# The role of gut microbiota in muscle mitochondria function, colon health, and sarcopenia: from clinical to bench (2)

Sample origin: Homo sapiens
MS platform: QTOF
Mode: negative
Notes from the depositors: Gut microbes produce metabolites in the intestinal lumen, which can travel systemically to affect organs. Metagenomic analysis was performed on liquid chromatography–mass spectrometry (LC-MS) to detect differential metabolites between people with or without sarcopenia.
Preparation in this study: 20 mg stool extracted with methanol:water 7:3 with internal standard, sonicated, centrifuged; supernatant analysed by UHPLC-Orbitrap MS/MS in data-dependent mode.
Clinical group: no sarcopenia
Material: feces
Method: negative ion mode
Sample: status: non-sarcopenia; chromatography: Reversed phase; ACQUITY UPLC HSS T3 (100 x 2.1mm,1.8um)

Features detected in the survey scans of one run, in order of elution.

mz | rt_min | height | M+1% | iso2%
435.284 | 6.49 | 5.0e2 | - | -
405.263 | 6.50 | 4.6e2 | - | -
258.819 | 6.50 | 3.5e2 | - | -
182.929 | 6.50 | 2.6e2 | - | -
329.233 | 6.51 | 1.1e3 | - | -
117.020 | 6.51 | 4.6e2 | - | -
365.197 | 6.51 | 3.5e2 | - | -
198.907 | 6.51 | 6.4e2 | - | -
469.225 | 6.53 | 8.8e2 | - | -
551.306 | 6.54 | 3.0e2 | - | -
291.160 | 6.56 | 7.9e2 | - | -
550.319 | 6.56 | 5.5e2 | - | -
114.934 | 6.56 | 3.5e2 | - | -
327.217 | 6.58 | 6.7e2 | - | -
418.213 | 6.58 | 3.6e2 | - | -
145.864 | 6.58 | 3.0e2 | - | -
364.937 | 6.60 | 3.0e2 | - | -
441.284 | 6.61 | 3.6e2 | - | -
461.290 | 6.61 | 3.3e2 | - | -
553.321 | 6.62 | 8.0e2 | 36 | -
495.330 | 6.63 | 3.0e2 | - | -
483.293 | 6.64 | 3.7e2 | - | -
405.263 | 6.65 | 9.0e2 | - | -
389.268 | 6.67 | 5.3e2 | - | -
211.000 | 6.67 | 4.4e2 | - | -
103.977 | 6.68 | 4.1e2 | - | -
449.290 | 6.68 | 3.0e2 | - | -
500.322 | 6.69 | 1.1e3 | - | -
224.028 | 6.69 | 5.8e2 | - | -
270.974 | 6.69 | 2.8e2 | - | -
407.279 | 6.70 | 1.4e3 | - | -
257.175 | 6.70 | 3.9e2 | - | -
520.909 | 6.70 | 3.2e2 | - | -
469.225 | 6.71 | 3.2e2 | - | -
243.159 | 6.72 | 1.1e3 | - | -
283.152 | 6.73 | 3.9e2 | - | -
193.815 | 6.75 | 4.0e2 | - | -
258.819 | 6.75 | 3.5e2 | - | -
222.830 | 6.75 | 3.9e2 | - | -
59.015 | 6.76 | 9.3e2 | - | -
317.066 | 6.76 | 3.5e2 | - | -
501.249 | 6.78 | 3.2e2 | - | -
463.305 | 6.79 | 4.4e2 | - | -
498.288 | 6.80 | 3.9e2 | - | -
451.305 | 6.80 | 4.3e2 | - | -
216.169 | 6.80 | 2.8e2 | - | -
146.966 | 6.81 | 1.4e3 | - | -
199.902 | 6.82 | 3.7e2 | - | -
446.230 | 6.83 | 4.6e2 | - | -
483.294 | 6.84 | 2.8e2 | - | -
200.137 | 6.84 | 2.8e2 | - | -
981.015 | 6.84 | 2.7e2 | - | -
410.230 | 6.85 | 3.5e2 | - | -
454.097 | 6.85 | 1.2e3 | - | -
351.215 | 6.85 | 1.1e3 | - | -
456.094 | 6.85 | 9.8e2 | - | -
227.129 | 6.85 | 6.2e2 | - | -
311.222 | 6.85 | 5.5e2 | - | -
430.175 | 6.85 | 5.4e2 | - | -
414.204 | 6.85 | 3.6e2 | - | -
289.107 | 6.86 | 1.2e3 | - | -
334.092 | 6.86 | 6.4e2 | - | -
451.061 | 6.86 | 3.7e2 | - | -
325.200 | 6.86 | 2.7e2 | - | -
270.974 | 6.88 | 3.2e2 | - | -
417.321 | 6.89 | 8.8e2 | - | -
357.173 | 6.90 | 1.4e3 | 25 | -
407.279 | 6.90 | 9.0e2 | - | -
437.290 | 6.90 | 3.7e2 | - | -
529.866 | 6.90 | 2.6e2 | - | -
211.946 | 6.90 | 8.1e2 | - | -
311.185 | 6.90 | 4.1e2 | - | -
222.829 | 6.91 | 3.8e2 | - | -
197.962 | 6.91 | 2.9e2 | - | -
361.191 | 6.91 | 2.6e2 | - | -
187.134 | 6.92 | 3.9e2 | - | -
520.908 | 6.92 | 3.1e2 | - | -
197.766 | 6.93 | 3.4e2 | - | -
391.285 | 6.94 | 9.7e2 | - | -
94.981 | 6.94 | 2.9e2 | - | -
210.949 | 6.95 | 8.2e2 | - | -
479.300 | 6.95 | 6.0e2 | - | -
393.276 | 6.95 | 5.5e2 | - | -
316.134 | 6.95 | 3.3e2 | - | -
222.952 | 6.96 | 1.3e3 | - | -
448.305 | 6.96 | 1.2e3 | - | -
377.232 | 6.98 | 5.6e2 | - | -
467.300 | 6.98 | 3.5e2 | - | -
200.138 | 6.99 | 2.5e2 | - | -
143.108 | 7.00 | 8.6e2 | - | -
285.207 | 7.00 | 2.7e2 | - | -
405.263 | 7.03 | 1.0e3 | - | -
399.220 | 7.03 | 5.4e2 | - | -
224.827 | 7.04 | 2.8e2 | - | -
363.193 | 7.05 | 4.4e2 | - | -
509.309 | 7.05 | 3.1e2 | - | -
385.237 | 7.05 | 4.4e2 | - | -
410.230 | 7.06 | 9.8e2 | - | -
551.303 | 7.06 | 5.4e2 | - | -
427.261 | 7.07 | 1.0e3 | - | -
407.279 | 7.07 | 5.4e2 | - | -
135.895 | 7.08 | 3.4e2 | - | -
270.974 | 7.08 | 3.0e2 | - | -
449.326 | 7.09 | 3.9e2 | - | -
194.956 | 7.10 | 4.3e2 | - | -
145.865 | 7.10 | 4.3e2 | - | -
317.175 | 7.10 | 4.3e2 | - | -
101.002 | 7.10 | 3.4e2 | - | -
512.365 | 7.10 | 2.9e2 | - | -
155.144 | 7.11 | 7.3e2 | - | -
499.916 | 7.11 | 3.8e2 | - | -
169.159 | 7.12 | 2.9e2 | - | -
511.362 | 7.13 | 9.0e2 | - | -
452.081 | 7.13 | 6.2e2 | - | -
454.078 | 7.13 | 3.7e2 | - | -
153.868 | 7.14 | 1.2e3 | - | -
390.212 | 7.14 | 7.8e2 | - | -
656.328 | 7.14 | 6.5e2 | - | -
617.329 | 7.14 | 6.1e2 | - | -
487.318 | 7.14 | 5.5e2 | - | -
514.337 | 7.14 | 5.1e2 | - | -
197.766 | 7.14 | 4.0e2 | - | -
693.314 | 7.14 | 3.5e2 | - | -
417.263 | 7.15 | 5.5e2 | - | -
407.173 | 7.15 | 3.4e2 | - | -
222.831 | 7.15 | 3.3e2 | - | -
155.865 | 7.16 | 8.7e2 | - | -
448.306 | 7.16 | 5.2e2 | - | -
410.230 | 7.16 | 4.7e2 | - | -
364.938 | 7.18 | 3.2e2 | - | -
221.154 | 7.18 | 2.7e2 | - | -
537.324 | 7.19 | 1.1e3 | 35 | -
218.005 | 7.19 | 2.5e2 | - | -
356.171 | 7.19 | 4.8e2 | - | -
554.118 | 7.20 | 6.0e2 | - | -
509.309 | 7.20 | 3.4e2 | - | -
783.575 | 7.21 | 5.6e2 | - | -
476.261 | 7.21 | 5.3e2 | - | -
357.173 | 7.21 | 2.6e2 | - | -
779.543 | 7.22 | 1.2e3 | 54 | -
425.246 | 7.22 | 1.1e3 | - | -
552.110 | 7.22 | 8.6e2 | - | -
781.557 | 7.22 | 8.1e2 | 47 | -
550.109 | 7.22 | 7.1e2 | - | -
257.175 | 7.22 | 7.0e2 | - | -
485.256 | 7.22 | 6.5e2 | - | -
474.246 | 7.22 | 5.3e2 | - | -
449.240 | 7.22 | 4.1e2 | - | -
449.290 | 7.22 | 3.5e2 | - | -
471.272 | 7.23 | 6.0e2 | - | -
571.178 | 7.23 | 4.5e2 | - | -
473.287 | 7.23 | 3.1e2 | - | -
399.219 | 7.24 | 8.2e2 | - | -
407.279 | 7.24 | 8.3e2 | - | -
393.277 | 7.26 | 3.8e2 | - | -
197.962 | 7.26 | 3.5e2 | - | -
101.002 | 7.27 | 2.9e2 | - | -
457.156 | 7.28 | 3.9e2 | - | -
270.974 | 7.28 | 3.0e2 | - | -
201.834 | 7.29 | 4.2e2 | - | -
463.305 | 7.29 | 3.3e2 | - | -
523.311 | 7.29 | 2.7e2 | - | -
460.131 | 7.29 | 5.3e2 | - | -
444.165 | 7.29 | 4.0e2 | - | -
297.168 | 7.29 | 3.1e2 | - | -
493.312 | 7.29 | 3.0e2 | - | -
449.291 | 7.30 | 3.5e2 | - | -
241.181 | 7.31 | 3.6e2 | - | -
382.174 | 7.32 | 4.4e2 | - | -
509.307 | 7.32 | 3.0e2 | - | -
203.832 | 7.32 | 2.7e2 | - | -
119.947 | 7.33 | 3.3e2 | - | -
189.860 | 7.33 | 3.2e2 | - | -
450.321 | 7.34 | 5.4e2 | - | -
634.888 | 7.34 | 3.1e2 | - | -
172.884 | 7.34 | 5.3e2 | - | -
197.906 | 7.35 | 9.9e2 | - | -
313.238 | 7.36 | 1.1e3 | - | -
451.304 | 7.36 | 4.0e2 | - | -
393.194 | 7.36 | 3.3e2 | - | -
461.289 | 7.36 | 3.2e2 | - | -
387.253 | 7.37 | 4.5e2 | - | -
222.830 | 7.37 | 3.6e2 | - | -
197.764 | 7.37 | 3.3e2 | - | -
245.895 | 7.38 | 1.3e3 | - | -
315.253 | 7.40 | 7.1e2 | - | -
199.902 | 7.40 | 4.2e2 | - | -
447.310 | 7.41 | 4.8e2 | - | -
483.290 | 7.41 | 3.2e2 | - | -
465.317 | 7.43 | 5.9e2 | - | -
511.324 | 7.43 | 5.5e2 | - | -
551.303 | 7.44 | 3.4e2 | - | -
307.191 | 7.44 | 4.6e2 | - | -
554.341 | 7.44 | 4.2e2 | - | -
382.173 | 7.44 | 3.0e2 | - | -
370.186 | 7.45 | 8.8e2 | - | -
805.555 | 7.45 | 4.4e2 | - | -
343.167 | 7.45 | 4.0e2 | - | -
553.127 | 7.45 | 3.7e2 | - | -
555.126 | 7.46 | 4.3e2 | - | -
